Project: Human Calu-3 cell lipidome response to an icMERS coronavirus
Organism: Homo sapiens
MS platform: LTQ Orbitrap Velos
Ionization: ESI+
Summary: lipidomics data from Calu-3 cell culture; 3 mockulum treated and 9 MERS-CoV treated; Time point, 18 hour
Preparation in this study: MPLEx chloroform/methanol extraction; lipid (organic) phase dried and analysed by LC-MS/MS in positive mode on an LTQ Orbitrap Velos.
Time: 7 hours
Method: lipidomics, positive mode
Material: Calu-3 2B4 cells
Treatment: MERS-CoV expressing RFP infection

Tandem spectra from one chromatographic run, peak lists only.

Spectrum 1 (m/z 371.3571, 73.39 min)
dominant at m/z 244.204, 289.276, 259.180, 275.229, 245.191, 162.130, 260.219, 190.098, 261.185.
major at m/z 314.106, 353.154, 234.271, 235.193, 148.135, 204.206, 136.021, 258.261, 216.143, 288.259, 161.020, 147.023, 163.054, 355.115, 217.141, 230.228, 329.104, 149.044, 243.212, 135.008, 203.122, 191.180, 249.264, 176.081, 206.217, 315.330, 274.298.

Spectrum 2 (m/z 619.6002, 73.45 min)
dominant at m/z 363.441, 345.418.
major at m/z 391.473.
minor at m/z 601.598, 149.067, 307.351, 191.175, 135.034, 205.262, 177.151, 219.223, 275.326, 137.142, 281.318, 233.218, 165.109, 261.329, 179.182, 151.125, 297.363, 163.142, 193.209.
trace at m/z 263.273, 197.215, 251.239, 265.303, 169.213, 225.282, 211.193, 239.266, 279.309, 237.172.

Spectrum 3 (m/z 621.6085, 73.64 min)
dominant at m/z 603.592, 604.548, 337.334, 365.384.
major at m/z 309.321, 169.128, 225.141, 392.456, 565.358, 183.155, 197.160, 324.343, 155.074, 509.233, 253.321, 141.144, 239.257, 127.095, 297.332, 393.467, 375.423, 282.304, 308.354.
minor at m/z 298.367, 220.246, 391.482, 291.277, 561.355, 345.396, 427.079, 207.191, 266.217, 179.161, 562.338, 585.677, 235.174.

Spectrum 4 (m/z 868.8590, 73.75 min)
dominant at m/z 850.935, 851.829, 810.460, 809.461, 616.758.
major at m/z 825.814, 814.779, 841.103, 560.803, 615.806, 595.762, 685.628, 594.572, 783.836, 807.967, 783.040.
minor at m/z 792.940, 538.711, 624.807, 740.703, 784.739, 563.696, 586.720, 706.063, 419.405, 789.147, 614.739, 711.948, 743.051, 402.435, 822.939, 580.927, 813.002, 557.357, 738.523, 835.492.

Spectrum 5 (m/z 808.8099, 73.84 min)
dominant at m/z 184.073.
minor at m/z 423.419, 339.322, 146.981, 479.484, 625.520, 367.356, 507.510, 535.465, 450.708, 198.980, 615.743, 645.610, 434.291, 510.863, 332.785, 523.483, 326.727, 214.100, 275.842, 100.058, 105.933.
trace at m/z 171.023.

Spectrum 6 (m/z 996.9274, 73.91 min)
dominant at m/z 979.969, 978.983.
major at m/z 649.774, 647.741.
minor at m/z 650.753, 911.795, 723.738, 939.136, 964.991, 875.645, 651.727, 951.184, 697.715, 923.155, 980.674, 479.522, 737.758, 936.974, 961.171, 653.751, 739.612, 969.161, 791.219, 555.549, 695.806, 639.504, 713.759.
trace at m/z 583.659, 666.457, 925.044, 954.034, 675.767, 629.617, 692.464, 626.804, 611.616.

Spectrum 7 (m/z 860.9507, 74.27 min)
dominant at m/z 860.955, 184.073.
minor at m/z 185.076, 423.404, 96.045, 582.138, 528.596, 315.755, 560.012, 832.366, 98.859, 208.884, 170.944, 250.231, 472.159, 150.025, 410.371, 491.784.

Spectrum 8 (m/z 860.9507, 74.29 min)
dominant at m/z 843.980.
major at m/z 843.003.
minor at m/z 842.012.
trace at m/z 578.122, 604.686, 183.201, 370.452, 209.201, 223.152, 237.284, 605.736, 239.293, 563.591.

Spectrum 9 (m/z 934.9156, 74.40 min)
dominant at m/z 201.127, 184.073, 662.617.
major at m/z 414.694, 202.130, 166.040, 312.106, 407.108, 889.468, 922.690, 689.129, 444.465, 308.023, 269.146.

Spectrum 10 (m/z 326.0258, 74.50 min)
dominant at m/z 266.990.
major at m/z 224.979, 266.005.
trace at m/z 223.978, 222.994, 233.037.

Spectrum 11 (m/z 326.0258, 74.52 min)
dominant at m/z 265.958.
major at m/z 266.994, 308.211, 309.251.
minor at m/z 290.329, 251.074, 284.177, 268.121, 183.052, 291.231, 194.116, 252.119, 212.127, 97.044, 269.191.
trace at m/z 281.279, 294.241, 254.190, 213.148, 273.244, 280.090, 284.983, 153.117, 231.128, 241.190, 282.190, 234.193, 298.220, 138.118, 137.175, 296.227, 125.065, 88.120.

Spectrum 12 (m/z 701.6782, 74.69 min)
dominant at m/z 419.452, 683.784.
major at m/z 684.666, 401.428, 373.452, 538.577, 363.358, 641.476.
minor at m/z 364.353, 249.280, 665.879, 163.142, 569.871, 666.623, 613.669, 195.235, 351.400, 685.691, 219.144, 301.310, 485.267, 625.505, 659.598, 469.219, 473.406, 191.128, 165.173, 629.917, 614.779, 365.376, 563.607, 437.402, 692.837, 445.275, 656.199, 233.134.
